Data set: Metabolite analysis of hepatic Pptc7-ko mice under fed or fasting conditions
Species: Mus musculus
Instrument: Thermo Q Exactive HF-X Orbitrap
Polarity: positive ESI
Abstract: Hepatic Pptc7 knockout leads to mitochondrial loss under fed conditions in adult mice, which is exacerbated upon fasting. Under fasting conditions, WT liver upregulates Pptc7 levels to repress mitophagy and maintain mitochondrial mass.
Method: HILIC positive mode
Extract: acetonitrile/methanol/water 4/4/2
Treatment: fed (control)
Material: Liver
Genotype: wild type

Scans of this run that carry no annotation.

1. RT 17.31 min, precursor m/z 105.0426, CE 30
72.907|9999,65.052|9530

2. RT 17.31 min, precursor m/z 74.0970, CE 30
74.097|9999,56.050|1317,57.034|665,57.045|94

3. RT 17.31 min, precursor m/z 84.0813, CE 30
84.081|9999,56.050|1804,67.055|236,55.055|215,69.058|67

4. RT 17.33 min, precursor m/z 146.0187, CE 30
57.034|9999,87.045|8414,86.061|5415,128.071|5176,72.045|4305,98.060|3843,120.045|2918,58.956|2889,55.057|2585

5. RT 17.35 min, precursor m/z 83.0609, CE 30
83.061|9999,56.050|496,55.055|76

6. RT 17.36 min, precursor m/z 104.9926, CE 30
61.085|9999,70.065|6337

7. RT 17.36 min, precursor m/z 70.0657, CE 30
70.066|9999,68.050|204

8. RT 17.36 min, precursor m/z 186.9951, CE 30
104.993|9999

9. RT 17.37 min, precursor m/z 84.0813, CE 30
84.081|9999,56.050|1896,67.055|229,55.055|217

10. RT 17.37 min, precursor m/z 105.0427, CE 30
95.696|9999,57.213|9829,71.270|9804,57.927|9294,66.217|8495,64.767|8037

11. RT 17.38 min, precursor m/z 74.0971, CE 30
74.097|9999,56.050|1409,57.034|708,57.045|92,70.066|53

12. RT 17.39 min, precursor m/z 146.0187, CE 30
57.034|9999,87.044|8381,128.070|5802,86.061|5113,72.045|4415,56.050|3653,122.969|3288,98.060|2935,104.071|2890,98.858|2860
85.887|2856

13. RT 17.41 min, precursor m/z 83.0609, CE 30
83.061|9999,56.050|417,55.055|78

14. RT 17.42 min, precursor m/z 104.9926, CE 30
51.738|9999,67.839|9516,51.252|9315,65.063|9281

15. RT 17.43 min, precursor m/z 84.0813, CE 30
84.081|9999,56.050|1835,55.055|229,67.055|226,69.058|58

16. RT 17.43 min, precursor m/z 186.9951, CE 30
104.993|9999

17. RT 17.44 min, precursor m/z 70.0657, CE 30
70.066|9999,68.050|201

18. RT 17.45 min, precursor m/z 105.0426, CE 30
103.055|9999,55.063|8655,60.032|8310,67.899|8118,88.965|7979

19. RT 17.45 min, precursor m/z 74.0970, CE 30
74.097|9999,56.050|1449,57.034|760,57.045|101,70.066|64

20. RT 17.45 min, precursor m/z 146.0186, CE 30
57.034|9999,87.045|7842,128.071|5230,86.060|5107,98.060|3598,83.050|3086,90.038|2771

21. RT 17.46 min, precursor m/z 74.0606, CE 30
56.050|9999,74.061|9455,57.034|5462,57.045|850,70.066|448

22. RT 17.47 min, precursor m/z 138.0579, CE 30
120.048|9999,96.996|3125,78.985|948,96.012|745,120.011|650,138.055|470

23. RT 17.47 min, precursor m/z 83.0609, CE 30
83.061|9999,56.050|501,55.055|82

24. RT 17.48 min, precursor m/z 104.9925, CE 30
95.049|9999,93.098|9984

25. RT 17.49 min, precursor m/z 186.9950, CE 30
104.993|9999

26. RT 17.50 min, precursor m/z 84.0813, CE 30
84.081|9999,56.050|2053,67.055|237,55.055|218,69.058|75

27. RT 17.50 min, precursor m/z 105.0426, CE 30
60.081|9999,79.942|8286,52.996|7904

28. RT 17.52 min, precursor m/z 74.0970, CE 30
74.097|9999,56.050|1398,57.034|710,57.045|145,70.066|58

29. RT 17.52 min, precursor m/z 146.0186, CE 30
87.045|9999,57.034|8303,86.060|6067,128.071|5693,67.908|2599

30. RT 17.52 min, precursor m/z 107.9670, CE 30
81.045|9999,80.050|1590,68.066|1302

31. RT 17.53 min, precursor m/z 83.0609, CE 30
83.061|9999,56.050|441

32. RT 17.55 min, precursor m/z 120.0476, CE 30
120.048|9999,96.012|2661,96.996|535,102.037|287,100.022|149,78.001|124,78.985|110

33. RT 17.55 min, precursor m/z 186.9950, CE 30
104.993|9999

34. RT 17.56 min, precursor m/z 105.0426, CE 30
77.518|9999,54.576|7580

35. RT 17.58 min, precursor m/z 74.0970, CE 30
74.097|9999,56.050|1415,57.034|731,57.045|115

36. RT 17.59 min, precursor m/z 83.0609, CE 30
83.061|9999,56.050|479,55.055|51

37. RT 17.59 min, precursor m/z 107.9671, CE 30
81.045|9999,80.050|4246,61.970|1892

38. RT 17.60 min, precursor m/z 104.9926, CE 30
79.055|9999,62.058|6966,65.926|6399,84.054|6282

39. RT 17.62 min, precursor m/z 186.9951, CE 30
104.993|9999

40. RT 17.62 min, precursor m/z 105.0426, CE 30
61.085|9999,103.055|8873,64.946|6416,95.049|6191

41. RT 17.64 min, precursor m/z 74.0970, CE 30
74.097|9999,56.050|1472,57.034|704,57.045|94,70.066|55

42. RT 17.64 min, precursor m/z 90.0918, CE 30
72.081|9999,90.092|5244,70.066|693

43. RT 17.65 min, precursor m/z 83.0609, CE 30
83.061|9999,56.050|448,55.055|63

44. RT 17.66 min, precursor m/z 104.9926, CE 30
58.724|9999,52.680|8715,103.054|8648,70.360|8233,60.463|8120

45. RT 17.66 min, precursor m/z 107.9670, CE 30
81.045|9999,80.050|3335,53.039|1704

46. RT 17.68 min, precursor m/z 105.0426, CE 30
79.055|9999,80.945|7815,69.902|7807

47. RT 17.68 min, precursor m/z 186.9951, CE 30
104.993|9999

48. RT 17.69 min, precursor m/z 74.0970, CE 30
74.097|9999,56.050|1376,57.034|667,57.045|100,70.066|58

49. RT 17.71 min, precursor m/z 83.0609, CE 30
83.061|9999,56.050|524,55.055|102

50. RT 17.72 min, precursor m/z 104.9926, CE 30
103.054|9999,79.055|6313,76.068|5725

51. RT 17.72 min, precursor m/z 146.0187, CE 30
57.034|9999,87.044|9411,86.061|5785,105.885|4040,98.060|3485,110.060|3172,128.071|3168,53.943|2968,115.984|2935

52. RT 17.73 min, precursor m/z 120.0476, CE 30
120.048|9999,96.012|2671,96.996|533,102.037|293,78.001|122,78.985|109,100.022|101

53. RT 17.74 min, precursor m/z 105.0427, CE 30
103.054|9999,61.085|7556,79.055|6593,66.927|6080

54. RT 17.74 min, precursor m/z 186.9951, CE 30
104.993|9999

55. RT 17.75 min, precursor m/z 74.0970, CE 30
74.097|9999,56.050|1468,57.034|682,57.045|109

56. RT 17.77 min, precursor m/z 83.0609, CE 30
83.061|9999,56.050|452,55.055|52

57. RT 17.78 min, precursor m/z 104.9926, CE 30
100.970|9999,103.055|9662,79.055|8713

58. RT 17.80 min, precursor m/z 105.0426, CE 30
58.595|9999,60.215|9585,81.537|9194,78.551|9128,77.185|9039,73.888|8950

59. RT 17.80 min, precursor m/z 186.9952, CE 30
104.993|9999

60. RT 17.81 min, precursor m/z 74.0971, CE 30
74.097|9999,56.050|1389,57.034|738,57.045|114,70.066|54

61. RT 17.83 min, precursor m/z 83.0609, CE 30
83.061|9999,56.050|407,55.055|66

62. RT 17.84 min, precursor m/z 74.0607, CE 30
56.050|9999,74.061|9602,57.034|5157,57.045|931,70.066|403

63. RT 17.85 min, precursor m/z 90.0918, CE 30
72.081|9999,90.092|5229,70.066|763

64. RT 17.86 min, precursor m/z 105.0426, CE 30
103.055|9999,58.914|9326

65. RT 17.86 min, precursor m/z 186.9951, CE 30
104.993|9999

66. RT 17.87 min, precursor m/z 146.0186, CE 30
57.034|9999,87.044|6911,86.060|5278,62.900|2560,84.959|2534

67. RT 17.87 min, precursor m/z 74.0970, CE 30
74.097|9999,56.050|1372,57.034|687,57.045|117

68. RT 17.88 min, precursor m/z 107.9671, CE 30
81.045|9999,80.050|2248,54.962|1519

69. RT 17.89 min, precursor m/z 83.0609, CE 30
83.061|9999,56.050|471,55.055|70

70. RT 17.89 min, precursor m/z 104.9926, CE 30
79.055|9999,59.052|9364

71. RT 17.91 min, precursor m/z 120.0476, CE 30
120.048|9999,96.012|2612,96.995|547,102.037|360,78.001|191,78.985|160,100.022|149

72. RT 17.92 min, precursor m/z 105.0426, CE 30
61.085|9999,92.992|6503,69.976|5870

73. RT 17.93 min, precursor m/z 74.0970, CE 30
74.097|9999,56.050|1284,57.034|654,57.045|114,70.066|62

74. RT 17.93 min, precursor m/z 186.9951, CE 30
104.993|9999

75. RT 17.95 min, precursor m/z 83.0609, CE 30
83.061|9999,56.050|479,55.055|50

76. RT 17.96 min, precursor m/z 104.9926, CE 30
77.937|9999,79.970|9578

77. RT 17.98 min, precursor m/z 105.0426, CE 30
103.055|9999,79.055|9698,59.022|8545,102.085|8506,64.062|7540

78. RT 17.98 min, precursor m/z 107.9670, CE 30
81.045|9999,80.050|5162,93.058|2322

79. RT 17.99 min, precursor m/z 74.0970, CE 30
74.097|9999,56.050|1330,57.034|656,57.045|101

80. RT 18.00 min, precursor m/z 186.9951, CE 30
104.993|9999

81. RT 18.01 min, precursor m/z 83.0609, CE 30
83.061|9999,56.050|459,55.055|56

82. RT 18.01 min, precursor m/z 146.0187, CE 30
57.034|9999,87.045|4860,86.061|4394,116.025|4066,128.071|3868,133.049|3650,103.920|3591

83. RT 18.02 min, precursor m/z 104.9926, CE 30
95.969|9999,90.045|9991

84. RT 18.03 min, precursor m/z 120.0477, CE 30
120.048|9999,96.012|2600,96.996|583,102.037|354,78.001|158,100.022|142,78.985|136

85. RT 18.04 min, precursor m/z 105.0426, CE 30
103.055|9999,85.886|9251

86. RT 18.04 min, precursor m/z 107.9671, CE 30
81.045|9999,80.050|4590

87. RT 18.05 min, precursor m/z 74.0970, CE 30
74.097|9999,56.050|1308,57.034|670,57.045|123

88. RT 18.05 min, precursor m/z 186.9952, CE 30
104.993|9999

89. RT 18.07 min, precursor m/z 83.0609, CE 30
83.061|9999,56.050|470

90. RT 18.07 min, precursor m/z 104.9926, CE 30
61.085|9999,50.999|9206,53.033|8648,64.021|8634,81.109|8319

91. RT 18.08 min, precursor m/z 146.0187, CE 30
57.034|9999,86.061|8357,87.045|7824,98.060|4005,128.071|3335,103.923|3177,107.069|2857
